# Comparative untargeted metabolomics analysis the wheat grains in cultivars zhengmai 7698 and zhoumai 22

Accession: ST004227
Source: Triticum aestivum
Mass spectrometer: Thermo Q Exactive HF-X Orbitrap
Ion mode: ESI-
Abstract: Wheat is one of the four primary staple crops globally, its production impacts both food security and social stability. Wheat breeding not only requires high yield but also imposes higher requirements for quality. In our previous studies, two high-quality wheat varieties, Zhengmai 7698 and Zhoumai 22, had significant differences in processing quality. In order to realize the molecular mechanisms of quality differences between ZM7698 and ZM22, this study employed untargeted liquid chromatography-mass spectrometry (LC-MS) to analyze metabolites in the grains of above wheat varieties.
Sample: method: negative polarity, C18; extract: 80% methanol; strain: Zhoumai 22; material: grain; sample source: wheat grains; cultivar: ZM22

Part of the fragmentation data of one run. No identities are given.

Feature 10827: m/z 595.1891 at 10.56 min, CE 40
(57.911, 9);(64.930, 11);(73.958, 10);(78.958, 80);(96.969, 17);(112.985, 70);(152.996, 12);(193.177, 9);(255.233, 100);(300.974, 36);(301.017, 17);(391.231, 31);(430.243, 10);(459.220, 41);(496.036, 9)

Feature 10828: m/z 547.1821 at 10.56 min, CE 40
(65.038, 6);(75.905, 7);(90.971, 7);(122.911, 6);(146.962, 29);(160.977, 7);(169.832, 7);(174.956, 58);(242.951, 7);(300.978, 41);(381.199, 10);(411.207, 100);(479.198, 13);(518.651, 7)

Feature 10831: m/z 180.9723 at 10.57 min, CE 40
(59.013, 2);(101.025, 2);(112.985, 100);(149.009, 4)

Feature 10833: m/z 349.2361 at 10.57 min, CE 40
(281.249, 100);(349.236, 58)

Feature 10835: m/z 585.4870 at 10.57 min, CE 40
(281.249, 100);(300.992, 2);(585.488, 78)

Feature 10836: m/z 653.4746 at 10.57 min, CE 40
(93.009, 3);(168.016, 2);(168.887, 3);(281.249, 100);(300.990, 20);(349.236, 87);(465.502, 3);(469.935, 3);(585.486, 38)

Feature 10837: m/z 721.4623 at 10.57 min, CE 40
(96.121, 5);(112.986, 17);(156.990, 5);(281.249, 90);(300.972, 24);(301.015, 14);(349.236, 100);(585.486, 27);(711.533, 10)

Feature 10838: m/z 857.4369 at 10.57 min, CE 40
(65.087, 18);(70.981, 23);(112.986, 33);(281.253, 55);(300.969, 85);(301.012, 100);(349.240, 63);(651.009, 24);(711.735, 48);(831.768, 24)

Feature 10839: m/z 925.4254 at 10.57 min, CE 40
(67.989, 6);(79.942, 8);(112.985, 10);(214.027, 100);(214.053, 20);(281.251, 18);(283.701, 8);(301.005, 25);(411.225, 9)

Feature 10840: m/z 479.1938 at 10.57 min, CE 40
(87.984, 4);(118.966, 7);(146.961, 23);(160.978, 7);(172.977, 4);(174.955, 32);(213.980, 4);(214.017, 23);(214.056, 11);(214.089, 5);(221.757, 9);(300.973, 4);(301.007, 5);(317.252, 4);(381.203, 8);(383.216, 4);(411.207, 100)

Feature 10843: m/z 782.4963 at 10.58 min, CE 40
(78.959, 37);(152.996, 44);(255.233, 100);(300.989, 65);(338.152, 22);(545.812, 21);(714.522, 34)

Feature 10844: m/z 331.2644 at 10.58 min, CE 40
(59.013, 2);(262.998, 2);(271.004, 2);(287.277, 2);(290.990, 4);(300.986, 4);(301.022, 1);(331.265, 100)

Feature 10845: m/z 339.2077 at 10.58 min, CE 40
(120.969, 2);(183.014, 7);(188.986, 2);(281.248, 28);(298.998, 3);(300.965, 7);(301.009, 11);(339.206, 100)

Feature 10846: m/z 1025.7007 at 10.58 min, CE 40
(281.248, 100);(300.969, 40);(301.013, 45);(349.236, 45);(384.946, 8);(585.487, 50);(650.460, 8);(711.776, 20)

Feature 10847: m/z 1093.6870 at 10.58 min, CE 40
(157.936, 13);(211.942, 13);(239.830, 13);(281.249, 85);(300.999, 100);(349.242, 48);(467.232, 13);(585.496, 35);(710.310, 16);(710.431, 27)

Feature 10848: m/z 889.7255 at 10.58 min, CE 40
(254.807, 13);(281.249, 100);(300.994, 89);(342.337, 13);(537.385, 14);(585.496, 50);(710.273, 16);(710.475, 11)

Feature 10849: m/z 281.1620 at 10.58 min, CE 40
(281.161, 1);(281.179, 1);(281.200, 3);(281.216, 4);(281.249, 100)

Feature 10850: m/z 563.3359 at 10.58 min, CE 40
(59.013, 7);(78.958, 68);(112.986, 33);(152.995, 67);(154.975, 11);(171.102, 49);(215.146, 7);(222.962, 13);(255.233, 100);(281.251, 42);(290.953, 30);(291.132, 8);(301.002, 40);(391.232, 34);(409.243, 11);(563.340, 56)

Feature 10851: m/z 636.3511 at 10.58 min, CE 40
(112.986, 52);(184.982, 29);(221.759, 65);(300.988, 100);(342.362, 28)

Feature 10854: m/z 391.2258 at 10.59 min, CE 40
(152.995, 16);(255.233, 100);(300.994, 4);(391.226, 25)

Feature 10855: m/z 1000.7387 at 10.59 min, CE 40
(78.958, 14);(152.996, 5);(279.233, 100);(301.001, 39);(440.925, 5);(710.585, 13);(1000.741, 78)

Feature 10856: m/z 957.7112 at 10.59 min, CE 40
(92.954, 8);(178.057, 8);(219.904, 8);(281.077, 9);(281.249, 100);(300.960, 14);(301.002, 84);(349.242, 25);(484.106, 9);(585.403, 14);(585.486, 48);(671.130, 9);(712.551, 18)

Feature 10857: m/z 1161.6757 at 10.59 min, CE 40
(112.986, 42);(161.132, 26);(281.253, 100);(300.977, 42);(301.011, 30);(349.242, 51);(543.468, 25);(585.494, 44)

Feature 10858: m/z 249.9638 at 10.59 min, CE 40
(104.848, 4);(112.985, 93);(113.988, 100);(181.977, 6)

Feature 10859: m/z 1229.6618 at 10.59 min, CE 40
(137.049, 24);(213.109, 20);(281.249, 95);(300.979, 100);(349.235, 52)

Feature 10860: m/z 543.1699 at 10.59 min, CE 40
(102.956, 100);(112.986, 13);(184.075, 8);(238.937, 9);(281.251, 19);(300.978, 55);(339.214, 25);(349.239, 15);(475.298, 13);(523.565, 10)

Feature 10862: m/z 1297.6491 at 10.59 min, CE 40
(154.848, 32);(221.744, 52);(221.767, 44);(281.247, 57);(293.155, 25);(300.960, 100);(301.023, 96);(301.131, 28);(342.419, 26);(367.168, 27);(714.888, 26);(1129.320, 29)

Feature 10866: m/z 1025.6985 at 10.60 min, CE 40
(214.793, 100);(281.249, 62);(300.980, 23);(316.958, 8);(323.344, 7);(349.236, 34);(585.495, 28);(898.083, 7)

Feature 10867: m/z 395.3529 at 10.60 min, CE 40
(89.023, 2);(102.948, 4);(146.938, 5);(190.928, 6);(279.232, 3);(281.249, 9);(300.992, 4);(327.291, 2);(339.239, 14);(349.348, 29);(367.234, 18);(395.354, 100)

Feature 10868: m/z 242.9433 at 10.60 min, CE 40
(118.965, 15);(146.960, 72);(160.978, 2);(174.931, 2);(174.955, 100);(202.995, 2)

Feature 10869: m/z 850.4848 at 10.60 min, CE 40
(82.061, 19);(160.915, 21);(300.977, 100);(710.890, 31)

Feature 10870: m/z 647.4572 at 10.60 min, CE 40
(99.926, 8);(281.253, 15);(301.002, 34);(350.980, 8);(647.458, 100)

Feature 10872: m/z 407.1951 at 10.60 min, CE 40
(102.956, 25);(147.085, 8);(235.043, 5);(281.252, 5);(300.987, 20);(339.206, 29);(363.185, 100);(366.996, 5);(387.005, 4)

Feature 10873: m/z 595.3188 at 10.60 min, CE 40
(78.958, 100);(93.939, 8);(96.969, 17);(112.986, 29);(148.133, 10);(152.997, 12);(221.761, 22);(255.233, 41);(300.865, 9);(300.980, 21);(357.093, 10);(391.230, 14);(459.220, 13);(595.322, 87)

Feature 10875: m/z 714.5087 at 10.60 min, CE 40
(78.958, 33);(96.968, 3);(152.995, 37);(255.202, 2);(255.233, 100);(279.235, 2);(300.965, 4);(301.007, 10);(458.268, 4);(572.760, 2);(709.859, 3);(710.000, 3);(714.508, 51)

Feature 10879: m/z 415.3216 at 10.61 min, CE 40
(53.945, 3);(81.033, 22);(97.061, 2);(110.975, 36);(123.044, 66);(152.996, 3);(279.233, 13);(300.992, 9);(344.688, 2);(415.322, 100)

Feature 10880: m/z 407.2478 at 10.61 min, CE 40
(102.956, 16);(121.032, 3);(147.085, 5);(300.973, 15);(301.016, 7);(321.143, 3);(339.207, 18);(347.828, 3);(363.112, 4);(363.186, 100);(407.248, 19)

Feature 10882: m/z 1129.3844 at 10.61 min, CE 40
(158.953, 18);(195.225, 17);(224.780, 19);(269.250, 20);(300.963, 48);(301.007, 100);(332.076, 18);(662.360, 18);(710.509, 27)

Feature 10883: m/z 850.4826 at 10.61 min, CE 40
(301.001, 100);(634.526, 20);(707.252, 18);(711.058, 50)

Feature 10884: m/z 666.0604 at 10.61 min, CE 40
(221.755, 91);(300.960, 44);(301.006, 100);(547.157, 37)

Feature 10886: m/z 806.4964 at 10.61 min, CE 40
(78.959, 7);(214.161, 6);(214.183, 100);(279.234, 52);(301.004, 20);(678.920, 6)

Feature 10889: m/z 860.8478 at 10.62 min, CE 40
(64.897, 19);(77.027, 20);(78.959, 63);(241.012, 26);(279.235, 26);(281.251, 35);(300.979, 100);(359.239, 26);(689.552, 23);(691.660, 20)

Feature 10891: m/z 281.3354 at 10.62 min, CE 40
(214.788, 100);(214.815, 29)

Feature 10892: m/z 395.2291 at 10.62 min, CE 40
(78.958, 7);(93.109, 4);(102.949, 17);(146.939, 15);(174.958, 5);(190.930, 18);(214.763, 40);(256.850, 4);(279.236, 8);(281.249, 23);(300.973, 12);(327.293, 5);(334.999, 5);(337.228, 9);(339.240, 37);(349.349, 86);(349.392, 7);(367.236, 44);(395.228, 100)

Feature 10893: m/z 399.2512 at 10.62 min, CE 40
(78.958, 7);(96.870, 5);(214.064, 100);(244.987, 6);(262.996, 20);(300.980, 20);(330.987, 22);(331.264, 52);(338.993, 6);(359.000, 7);(399.253, 42)

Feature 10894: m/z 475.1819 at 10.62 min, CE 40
(102.956, 47);(161.160, 10);(172.865, 11);(185.199, 11);(205.162, 34);(206.162, 58);(207.167, 19);(281.251, 14);(300.998, 100);(339.211, 20);(340.981, 12);(459.255, 48)

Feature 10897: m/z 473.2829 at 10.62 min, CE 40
(78.959, 1);(189.131, 1);(205.159, 13);(300.988, 1);(457.251, 6);(473.283, 100)

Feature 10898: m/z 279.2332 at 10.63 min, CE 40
(190.994, 1);(218.989, 1);(238.996, 1);(259.005, 1);(279.233, 100)

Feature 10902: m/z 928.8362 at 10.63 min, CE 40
(112.987, 16);(195.202, 18);(221.750, 18);(300.985, 100);(710.924, 36)

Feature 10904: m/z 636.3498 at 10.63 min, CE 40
(62.618, 31);(69.137, 8);(81.806, 9);(112.985, 18);(126.168, 9);(134.779, 13);(147.428, 9);(207.531, 9);(300.986, 100)

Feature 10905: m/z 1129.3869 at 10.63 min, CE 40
(216.253, 100);(268.847, 9);(281.251, 13);(300.989, 30)
